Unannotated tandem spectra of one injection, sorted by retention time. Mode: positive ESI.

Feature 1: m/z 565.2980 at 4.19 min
m/z	INTENSITY [%]
139.0728	20
140.0810	24
155.0349	33
205.1236	19
232.1047	19
269.0225	19
283.0791	18
305.1314	16
330.1786	18
338.1591	24
349.1880	19
351.0889	26
379.1174	25
381.1002	19
381.1462	33
423.6872	19
435.2678	18
465.2952	34
465.3227	23
503.1989	57
510.2007	38
521.3336	100
521.3559	45
522.3160	25
530.2444	37
538.7893	18
548.2179	29
548.2814	27

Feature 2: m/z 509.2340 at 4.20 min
m/z	INTENSITY [%]
112.0825	37
112.1097	55
123.0512	100
162.0623	46
179.0711	45
184.1362	45
223.0260	55
237.0431	38
237.0515	59
283.1265	39
293.0372	39
295.0310	37
297.1265	41
307.0411	34
314.0664	45
330.2141	44
386.1477	34
401.1965	38
408.2782	74
420.2226	38
422.8770	34
429.1576	72
431.1552	60
433.1557	89
451.2661	40
465.1822	40
491.2995	68
492.3350	39

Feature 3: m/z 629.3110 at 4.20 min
m/z	INTENSITY [%]
112.1134	11
134.1190	13
184.0805	23
190.1260	13
215.0919	25
217.1244	20
244.1573	23
245.0714	12
256.1362	17
272.0946	14
319.1300	12
333.1076	11
351.0785	13
363.1394	12
407.0312	21
443.0212	12
485.1906	26
502.5696	15
513.1746	13
553.1610	12
558.3674	16
564.7808	12
579.6910	11
594.2648	47
612.2591	100
612.2843	59
620.7855	13
626.6982	12

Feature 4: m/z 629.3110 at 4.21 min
m/z	INTENSITY [%]
126.0526	9
127.0843	6
136.0789	6
146.0618	8
158.0793	5
164.0397	5
216.1099	5
220.0613	5
240.1227	5
256.0816	5
268.9815	16
281.1076	7
320.0912	7
339.1126	5
357.0693	7
362.1978	10
387.1462	9
433.0809	9
433.1073	6
450.1451	8
492.6847	7
504.2296	6
507.2277	6
566.3276	6
567.2193	6
568.2947	10
569.6418	8
612.2693	100

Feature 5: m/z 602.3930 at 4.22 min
m/z	INTENSITY [%]
83.0848	4
83.0941	7
89.0658	7
100.1133	100
133.0835	8
147.0492	3
175.1044	4
228.1614	3
232.1147	5
239.1518	4
260.0947	3
281.0864	3
309.1966	3
319.1481	6
325.1253	3
326.7568	3
358.0751	3
379.1674	3
381.1915	3
397.1720	8
420.2668	5
458.0966	7
503.3032	12
503.3257	4
504.2233	6
504.3232	3
541.2590	4
586.2211	3

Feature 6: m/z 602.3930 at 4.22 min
m/z	INTENSITY [%]
83.0872	3
83.0944	7
89.0627	3
100.0805	2
100.1138	100
101.1183	3
133.0867	15
157.0140	2
172.1408	6
192.0807	5
208.0197	4
215.1221	2
221.1382	6
278.0981	5
430.9958	3
486.1026	2
491.7662	3
503.3142	8
503.3348	4
504.0854	3
504.3083	4
541.2415	3
556.2388	4
586.2523	3
593.7716	2
602.3942	6

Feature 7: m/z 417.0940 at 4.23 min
m/z	INTENSITY [%]
109.0282	19
112.1105	21
135.0974	25
152.0619	20
157.0570	27
165.1044	35
173.0876	18
190.1158	17
193.1109	20
208.1362	26
217.0729	32
229.0801	42
237.1612	25
254.1189	35
269.1335	19
269.1454	20
276.1548	27
330.9483	23
335.1584	30
335.1768	21
337.2524	25
359.0714	43
373.1193	20
399.0908	20
400.2321	38
400.2432	100
400.2700	22
400.4326	25

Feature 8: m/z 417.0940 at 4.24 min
m/z	INTENSITY [%]
84.0872	58
91.0642	38
97.1021	52
149.0190	44
150.0354	40
165.1014	57
175.1411	60
224.0467	56
225.0751	48
230.0773	58
237.0252	46
255.1773	66
269.1447	51
270.1107	76
276.1222	41
284.9814	60
293.1913	48
300.2014	61
335.1544	41
337.2472	49
341.0742	51
358.1652	100
358.9477	41
370.2115	39
373.1541	64
382.2210	47
400.1963	53
400.2376	98

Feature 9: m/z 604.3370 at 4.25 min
m/z	INTENSITY [%]
69.0408	7
87.0422	7
89.0582	17
89.0640	13
99.0397	7
99.0448	24
111.0456	9
117.0924	8
125.0631	6
131.0746	8
133.0873	100
155.0718	36
173.0845	7
175.0954	8
177.1129	10
195.1316	15
199.1012	9
217.1079	10
221.1401	7
243.1261	7
261.1359	16
288.1574	10
305.1625	15
445.1850	7
587.3297	49
588.3176	8
588.3336	19
604.3433	12

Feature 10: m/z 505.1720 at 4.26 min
m/z	INTENSITY [%]
127.0398	6
142.1222	8
154.0542	7
157.0485	6
159.0162	6
179.0247	16
179.0338	41
215.0583	7
222.9935	6
225.1278	6
236.1333	18
254.1384	6
255.0813	6
269.1301	8
273.0969	100
273.1083	25
274.0965	7
279.0227	7
331.1425	11
401.1449	24
429.1487	7
447.1538	20
466.2006	7
469.1837	6
487.1987	44
487.2726	8
488.2060	22
488.2381	7

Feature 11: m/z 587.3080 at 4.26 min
m/z	INTENSITY [%]
87.0452	35
89.0612	76
99.0466	30
111.0439	27
133.0860	100
133.0927	36
155.0787	31
207.0622	21
217.1024	17
243.1239	19
247.0495	24
287.1506	27
307.0762	14
319.0702	30
320.0837	26
334.0769	14
339.0591	19
349.1954	17
363.0518	43
363.0674	44
383.0450	22
385.9868	14
421.1109	15
440.1974	16
440.2186	24
442.0411	22
483.0674	15
543.2966	16

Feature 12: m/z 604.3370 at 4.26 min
m/z	INTENSITY [%]
87.0446	14
89.0562	9
89.0613	35
99.0429	25
99.0481	14
111.0438	17
133.0853	100
133.0957	19
134.0924	11
155.0723	52
177.1114	39
177.1224	9
178.1242	11
243.1230	11
243.1440	10
261.1309	15
287.1410	9
305.1621	25
331.1777	18
349.1875	11
455.2566	13
499.2892	16
543.3008	19
587.2972	12
587.3300	94
588.3319	17
588.3529	23
604.3406	20

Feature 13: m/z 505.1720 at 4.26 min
m/z	INTENSITY [%]
100.1125	7
155.0547	7
171.0842	6
179.0311	21
215.0498	5
215.0585	5
236.1310	6
237.1354	6
273.0960	100
273.1511	10
274.1028	9
283.1256	6
300.1475	6
301.1432	14
301.1546	5
313.1312	9
331.1445	18
345.1747	7
389.1318	7
401.1451	8
427.1229	7
427.1858	6
445.2042	5
447.1501	10
447.1703	7
487.2003	31
488.1931	8
488.2943	7

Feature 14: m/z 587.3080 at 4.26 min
m/z	INTENSITY [%]
83.0486	16
87.0439	19
89.0570	18
89.0634	34
99.0421	19
129.0515	11
133.0861	100
133.0972	33
155.0689	17
177.1215	12
179.1091	11
195.1272	26
199.0994	12
243.1224	13
243.1332	11
247.0521	12
264.1804	11
319.0667	21
342.1938	11
357.0212	25
363.0620	27
385.0687	11
412.2459	11
497.9398	11
544.2780	15
544.3546	11
569.2331	11
587.3006	43

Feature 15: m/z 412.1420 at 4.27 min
m/z	INTENSITY [%]
100.0775	13
100.1160	11
112.1123	29
112.1223	17
139.0832	16
149.0212	22
180.0744	17
183.0865	11
221.0699	18
250.1692	12
255.0576	16
255.0673	18
255.0826	20
266.0784	24
296.0704	14
312.0865	100
313.0790	10
313.0948	28
313.1050	12
322.2364	12
330.1227	20
331.1052	16
353.1114	11
369.2024	16
376.1157	11
382.2792	12
394.1521	14
395.1712	11

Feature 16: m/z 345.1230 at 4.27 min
m/z	INTENSITY [%]
107.0522	14
112.1114	14
125.0721	14
126.0640	11
143.0835	11
149.0240	77
154.1389	13
178.0925	11
197.0987	12
200.1050	22
204.1044	12
204.9819	25
218.1500	26
218.1594	18
219.1384	26
219.1547	40
220.9590	13
229.0677	35
229.0817	12
245.1335	13
246.1125	12
246.1528	15
263.1137	19
264.1260	46
264.1420	39
264.1593	100
268.1850	13
331.2340	15

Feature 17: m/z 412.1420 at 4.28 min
m/z	INTENSITY [%]
96.0860	22
100.1132	24
112.1108	100
121.1058	31
149.0173	22
149.0272	69
204.9824	28
207.0800	41
225.1132	23
247.0936	22
252.1826	33
254.1132	24
255.0589	22
266.0753	45
266.0904	30
312.0919	79
330.0892	28
330.1023	28
330.1415	31
331.1128	29
331.1373	26
355.1503	31
368.2292	22
394.1866	29
395.1697	49
395.2463	25
396.2307	24
412.1413	53

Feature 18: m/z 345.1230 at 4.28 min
m/z	INTENSITY [%]
91.0651	24
112.1117	23
115.0576	15
117.0721	15
135.0501	24
149.0252	63
158.0945	21
195.0379	20
200.1073	24
204.9814	16
216.1483	17
218.1138	30
218.1246	22
218.1536	29
219.1563	22
221.9596	32
223.1139	15
229.0710	46
246.0972	17
263.1176	15
264.1249	24
264.1419	15
264.1603	100
264.1702	40
286.0872	15
305.1495	26
328.0888	18
345.1279	19

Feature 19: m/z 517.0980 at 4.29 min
m/z	INTENSITY [%]
133.1040	2
149.0251	9
189.0027	2
207.0613	4
215.1012	2
216.9941	2
218.1382	2
247.0472	22
248.0513	8
276.1394	4
282.7210	2
293.0495	19
293.0672	5
294.0543	4
337.0218	67
338.0256	10
355.0337	10
413.0731	100
414.0716	20
414.1013	3
437.2346	2
471.1777	4
500.1834	3

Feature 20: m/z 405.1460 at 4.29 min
m/z	INTENSITY [%]
108.0834	11
109.0660	11
126.0932	12
149.0238	26
163.0853	11
173.0862	14
174.1481	11
190.0510	11
207.0650	18
208.0721	12
209.0131	12
232.1477	13
247.0635	15
250.1331	17
257.1097	12
261.1643	15
280.9771	15
289.1806	11
306.1342	13
312.0921	10
317.2474	10
324.1734	10
347.1716	100
364.0685	21
364.1491	21
388.1845	16
388.2890	13
405.1446	63

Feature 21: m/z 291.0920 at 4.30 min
m/z	INTENSITY [%]
69.0492	54
93.0700	56
121.1051	65
142.1622	52
148.1178	55
151.1242	58
153.0190	100
162.9999	49
164.0718	55
178.1258	53
187.0729	61
191.0823	49
192.1133	56
203.1210	50
208.1242	74
209.0005	98
209.1315	63
209.1470	52
210.0463	59
210.1518	61
221.1099	66
230.1641	59
245.1310	98
249.1288	86
250.2198	59
264.1543	55
274.0843	79
291.0887	57

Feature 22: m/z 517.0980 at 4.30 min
m/z	INTENSITY [%]
149.0258	8
151.0840	2
189.0073	4
207.0181	2
207.0645	2
216.9965	3
217.0164	3
236.0684	2
247.0483	14
248.0586	2
293.0479	10
293.0693	6
294.0548	4
337.0220	57
338.0253	15
342.1601	2
355.0309	9
356.0411	2
373.0403	3
390.0315	3
396.0786	2
400.1660	2
400.3031	2
413.0727	100
414.0747	22
430.0455	4
446.2940	3
458.1896	3

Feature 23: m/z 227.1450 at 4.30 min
m/z	INTENSITY [%]
55.0556	3
82.0670	3
83.0508	6
83.0855	17
100.0749	7
100.0940	15
100.1130	100
100.1213	20
111.0433	5
111.0502	8
116.0599	6
126.0933	4
127.0524	4
130.0658	3
134.0342	4
140.1090	5
141.1168	11
143.1179	10
146.0963	4
154.1234	42
154.1317	13
155.1331	4
182.1556	53
183.0888	4
199.1781	12
199.1884	4
209.1760	3
210.1549	5

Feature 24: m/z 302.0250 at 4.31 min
m/z	INTENSITY [%]
110.9809	7
112.1138	7
121.0355	7
139.0388	5
145.1052	6
148.9725	18
149.0197	20
149.0258	42
150.0260	6
155.0919	9
159.0504	11
176.9659	100
178.9660	6
183.1086	5
200.1075	5
202.0789	9
203.9981	6
204.9869	54
220.0981	10
220.1291	12
220.9559	65
220.9636	30
221.1299	15
226.0936	8
228.1091	6
228.1203	6
257.1430	7
258.1706	7

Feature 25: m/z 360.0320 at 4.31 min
m/z	INTENSITY [%]
110.9733	2
110.9809	4
121.0262	13
121.0345	5
148.9702	2
149.0246	100
150.0275	9
154.0515	2
154.9670	4
184.1371	2
204.9832	65
205.9875	6
207.0576	3
207.0692	14
214.9957	2
215.0061	6
220.9536	8
231.0193	7
243.0186	2
258.9880	7
258.9980	4
260.1263	3
262.1401	2
263.0164	3
263.0303	7
278.1371	3
279.1334	2

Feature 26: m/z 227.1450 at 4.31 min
m/z	INTENSITY [%]
55.0575	5
82.0705	5
83.0878	8
96.0846	6
98.0954	5
100.0767	9
100.0836	7
100.0940	15
100.1128	100
101.1152	5
111.0418	5
126.0893	7
126.0976	7
128.0703	5
128.0824	4
140.1096	16
141.1132	8
141.1252	6
143.1141	6
143.1235	7
145.0536	3
154.1241	39
155.1245	6
182.1553	55
183.1573	10
199.1798	18
209.1692	3
225.1620	17

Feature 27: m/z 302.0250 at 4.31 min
m/z	INTENSITY [%]
118.9621	13
124.1144	13
131.0935	11
147.9727	11
148.9704	82
149.0248	79
154.9721	18
158.1134	24
160.0458	20
171.0127	16
174.9454	11
174.9558	13
176.9598	44
176.9677	80
197.0992	11
203.0358	17
204.9830	79
206.0516	15
215.0080	15
216.9897	17
220.0857	11
220.0984	25
220.1348	23
220.1466	24
220.9486	32
220.9552	100
244.1106	16
284.1534	13

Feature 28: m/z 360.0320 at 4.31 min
m/z	INTENSITY [%]
110.9777	7
121.0297	11
148.0850	2
149.0236	100
150.0273	6
151.0341	2
154.9664	5
176.9623	3
204.9834	53
207.0645	10
209.0683	2
209.0774	2
213.0112	6
215.0105	4
220.9541	11
231.0137	3
231.1026	3
258.9941	16
263.0140	3
263.0332	8
264.0230	3
293.9316	2
343.1651	3

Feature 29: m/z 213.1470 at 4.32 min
m/z	INTENSITY [%]
71.9922	8
79.9937	90
83.0567	10
92.0332	8
93.9838	23
93.9909	94
98.0948	11
100.1112	32
100.1160	34
110.0641	17
121.0288	8
122.0375	7
126.0886	11
127.0532	14
128.0641	25
140.0567	11
143.0858	8
143.1183	14
149.0260	28
149.0345	9
154.1233	100
158.0981	14
167.0833	9
173.0467	10
182.1574	33
183.1565	8
199.1827	12
204.9832	9

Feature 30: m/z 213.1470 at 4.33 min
m/z	INTENSITY [%]
65.9961	13
79.9891	54
83.0608	18
83.0849	14
83.0915	22
90.9070	12
92.0295	17
93.0347	11
93.9880	100
93.9951	28
100.1108	41
100.1177	24
102.9979	12
103.0612	15
111.0426	13
126.0878	17
127.0529	15
129.0671	11
140.1080	22
143.1215	11
149.0242	30
154.1203	47
154.1314	39
155.1297	24
160.9974	14
182.1575	13
199.1770	25
204.9830	50

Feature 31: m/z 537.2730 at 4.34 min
m/z	INTENSITY [%]
491.2917	100
492.2928	20

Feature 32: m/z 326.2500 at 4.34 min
m/z	INTENSITY [%]
83.0545	7
91.0552	5
100.1103	11
100.1145	35
112.1128	8
121.0660	6
153.0958	7
164.0458	5
182.0447	5
182.1542	17
182.1641	6
183.1477	4
204.9823	100
207.1039	5
209.1661	8
210.1464	11
210.1594	9
210.1821	7
211.0938	5
225.1110	8
226.0540	22
227.0545	6
228.1046	7
233.7830	4
239.1294	5
244.1013	9
244.1553	4
245.1000	5

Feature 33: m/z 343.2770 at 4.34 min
m/z	INTENSITY [%]
100.1140	16
101.1196	3
121.0717	2
123.0507	4
143.1034	2
148.9703	4
149.0258	15
149.1017	3
166.0909	3
173.9700	2
176.9638	11
187.0910	2
190.0237	2
196.0993	3
209.1680	11
210.1709	2
216.1035	3
216.9598	6
217.9661	7
217.9877	6
220.9541	100
240.1966	3
257.1349	2
261.9564	4
261.9810	7
262.1372	3
326.1138	2

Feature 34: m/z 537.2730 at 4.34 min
m/z	INTENSITY [%]
491.2921	100
492.2931	16
537.2708	20

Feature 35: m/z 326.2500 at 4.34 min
m/z	INTENSITY [%]
100.1099	9
112.1145	9
125.0707	4
131.0776	5
133.0997	6
134.0703	5
139.0909	6
149.0273	12
160.9833	5
160.9946	5
179.1656	5
182.1564	13
203.1086	5
204.9819	100
209.1694	8
210.1473	7
211.0954	12
222.1643	7
225.1091	6
226.0490	48
227.0604	5
227.0857	5
239.0986	5
244.0942	8
244.1060	11
245.0859	7
253.1389	5
309.2610	5

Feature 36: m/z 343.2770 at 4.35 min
m/z	INTENSITY [%]
100.1142	4
148.9660	4
149.0252	15
176.9601	9
176.9675	12
209.1671	4
215.9616	3
216.9570	4
217.9820	3
217.9997	2
220.9548	100
220.9857	2
221.9627	3
257.0970	4
261.0870	3
261.9635	4
261.9975	3
262.1451	3

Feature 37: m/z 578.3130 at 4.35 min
m/z	INTENSITY [%]
87.0446	14
89.0610	16
103.0412	84
131.0688	7
133.0868	100
134.0957	10
147.0626	11
147.0681	26
177.1099	7
178.1209	8
203.1181	10
215.9848	13
235.1187	9
301.1640	8
311.1943	7
353.1066	7
369.1732	6
431.1835	6
446.0101	8
462.2147	9
499.3278	9
501.1732	7
517.2806	8
560.3454	11
561.1967	7
561.2866	6
561.3217	17
562.2369	7

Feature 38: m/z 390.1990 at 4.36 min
m/z	INTENSITY [%]
98.0985	8
112.1091	8
139.0857	6
140.1142	5
142.0890	7
148.1196	5
153.0593	9
157.0539	6
162.0929	5
171.0069	5
203.1096	5
204.9815	100
216.0688	5
217.0171	6
224.0866	8
224.0987	8
232.9781	10
242.1070	7
243.0890	7
250.9726	5
259.1006	6
268.1497	7
275.1086	8
308.1434	15
332.1532	6
333.1544	8
350.1851	6
354.2256	6

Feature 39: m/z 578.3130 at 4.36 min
m/z	INTENSITY [%]
84.0870	9
89.0602	46
89.0679	20
103.0403	100
119.0645	10
131.0680	10
133.0850	70
133.0924	40
165.1280	10
175.0987	15
175.1075	10
177.1140	38
191.0891	10
207.0775	13
235.1164	19
251.1534	13
263.1537	11
314.1103	9
353.2151	10
378.0313	9
390.0287	17
493.9589	9
560.3012	10
560.3475	15
561.2155	11
561.3314	9
561.3689	16
562.3199	13

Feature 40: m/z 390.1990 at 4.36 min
m/z	INTENSITY [%]
99.0088	5
100.1138	4
109.0734	7
116.0387	5
127.0724	6
166.0864	6
175.0294	4
180.1042	5
193.1778	5
202.1105	6
204.9819	100
205.9875	5
224.0883	5
226.0859	4
251.0013	4
263.0269	6
273.0886	5
291.1437	4
293.1425	4
293.1605	6
308.1613	5
309.0935	5
319.1777	5
332.0995	4
349.1363	9
354.1744	4
372.2108	7
373.2168	5

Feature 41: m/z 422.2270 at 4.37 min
m/z	INTENSITY [%]
112.1131	10
113.0700	11
122.0621	8
149.0248	100
150.0264	14
167.0329	11
191.1280	8
207.0629	58
207.0748	49
208.0694	19
210.1552	8
213.1153	9
225.0867	10
231.0986	16
235.0535	10
282.1816	16
291.1201	8
292.1742	15
323.1093	14
331.8470	8
376.2326	14
404.1692	39
404.1902	8
404.2032	9
404.2948	9
405.1619	8
405.1817	10
422.2253	27

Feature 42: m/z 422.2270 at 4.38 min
m/z	INTENSITY [%]
100.1178	10
121.0638	10
127.0745	13
141.0560	9
149.0249	83
149.0399	11
150.0334	9
167.0351	18
180.1112	11
207.0630	100
207.0731	73
208.0700	24
212.1011	10
253.1653	10
259.0800	9
275.0941	10
276.1153	16
280.0192	12
311.0097	10
337.2171	17
340.1881	16
380.1784	9
404.1807	11
404.2020	12
404.2650	23
405.1683	23
405.2235	19
406.1933	11

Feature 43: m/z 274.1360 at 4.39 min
m/z	INTENSITY [%]
59.0492	8
83.0850	92
83.0914	52
87.0462	24
88.0376	9
88.0436	10
100.1094	8
100.1186	13
108.0783	7
108.0878	8
111.0431	23
111.0501	15
116.0368	17
126.0906	27
126.0963	21
129.0589	10
146.0953	8
157.0503	22
157.0587	20
159.0382	6
169.1188	12
169.1286	8
170.1197	100
192.1209	9
215.1316	15
228.1559	6
233.1184	8
247.1349	7

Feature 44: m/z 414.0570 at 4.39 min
m/z	INTENSITY [%]
79.0541	9
138.0000	9
149.0251	100
154.9740	16
160.0485	8
167.0351	35
181.0200	7
204.9821	81
213.0064	22
250.0332	19
251.0990	7
252.1136	24
263.0233	38
264.0378	9
265.2322	15
277.0050	7
278.0271	19
278.0361	26
279.0436	9
284.1308	8
291.0615	8
296.0401	8
296.0507	17
302.9926	8
361.0309	18
373.1596	11
379.0431	38
380.0414	9

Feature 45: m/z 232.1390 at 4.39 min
m/z	INTENSITY [%]
77.0373	10
83.0827	24
83.0875	27
83.0916	10
91.0534	22
103.0534	15
103.9895	8
107.0511	8
112.1143	100
113.1150	13
115.0510	20
115.0578	20
117.0648	8
117.0697	7
117.0763	8
121.0659	7
131.0501	56
132.0700	14
145.0641	8
148.1245	7
150.0383	12
151.0992	12
159.0417	69
159.0492	74
168.0575	13
211.0919	13
215.0257	38
218.0976	8

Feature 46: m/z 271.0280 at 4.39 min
m/z	INTENSITY [%]
83.0386	33
103.0551	55
107.0554	61
110.0485	32
117.0223	56
134.1008	34
145.0109	71
145.0190	44
148.0367	33
149.0236	53
149.0305	54
153.0755	39
184.0176	36
188.9989	44
189.0057	70
189.1056	36
190.0164	49
190.1240	94
196.0932	31
202.1272	30
213.1060	100
214.1180	39
214.1622	77
216.0966	30
219.0745	29
228.1250	32
229.1862	31
233.0821	35

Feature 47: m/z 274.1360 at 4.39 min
m/z	INTENSITY [%]
83.0855	95
84.0884	10
87.0438	25
88.0397	22
99.0076	10
100.1122	21
100.1177	13
103.0834	12
105.0360	8
105.0434	13
111.0451	46
116.0336	12
117.0701	7
119.0619	7
126.0947	31
129.0538	8
129.0626	13
139.0429	11
148.1153	7
156.0898	9
157.0472	16
170.1199	100
171.1182	11
175.0998	9
192.0988	8
192.1081	9
215.0333	9
228.1647	8

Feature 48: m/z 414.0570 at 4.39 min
m/z	INTENSITY [%]
100.1110	8
121.0313	22
133.0949	8
136.0818	11
149.0262	100
150.0303	10
154.9645	9
154.9744	9
167.0330	32
190.0200	12
204.0280	11
204.9801	69
205.9862	13
206.0463	10
221.1607	9
237.0681	10
237.1466	11
250.0280	12
250.0425	37
263.0164	13
263.0254	13
278.0324	31
296.0406	27
314.1440	8
361.0247	13
378.1846	7
379.0355	17
380.0457	16

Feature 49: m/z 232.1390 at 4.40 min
m/z	INTENSITY [%]
55.0562	14
81.0778	7
83.0849	18
83.0938	7
98.0972	10
112.1130	100
115.0572	15
118.0727	10
121.0616	7
129.0643	5
131.0506	38
141.0764	6
143.0451	5
143.0661	5
145.0624	8
153.0706	6
159.0450	84
160.0507	7
168.0541	16
173.1420	6
179.1914	5
186.0655	8
204.0807	6
205.0565	7
205.0974	9
215.0193	12
215.0276	11
217.0559	6

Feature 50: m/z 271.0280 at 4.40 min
m/z	INTENSITY [%]
95.0861	22
107.0535	56
109.0365	26
110.9733	38
125.0387	55
145.0147	55
147.0529	24
148.0383	65
149.0244	100
150.0947	24
157.0605	40
159.1160	34
170.0470	37
171.0466	22
172.0449	28
172.0846	29
172.1135	24
173.0406	42
189.0036	28
190.0505	34
190.1183	25
190.1279	58
204.1123	35
214.1658	35
229.0658	23
243.0777	23
253.1295	30
254.0893	26

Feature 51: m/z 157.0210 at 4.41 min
m/z	INTENSITY [%]
55.0573	3
63.0285	3
65.0382	9
71.0125	3
74.9401	4
78.0456	4
79.0508	3
82.0051	3
83.0125	3
89.0379	3
99.0045	4
109.0256	9
111.0453	100
115.0543	13
115.0608	10
116.0493	9
116.0567	11
117.0568	5
117.0666	4
126.0444	5
127.0558	29
128.0597	43
129.0658	10
130.0708	8
130.0761	3
141.0721	20
142.0611	3
142.0743	15

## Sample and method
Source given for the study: cover crops
Preparation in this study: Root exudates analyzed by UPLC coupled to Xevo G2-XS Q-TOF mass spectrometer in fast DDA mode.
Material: root exudate
Study: CoverCrop RootExudates LCMS/MS DDA
Keywords: cover crops
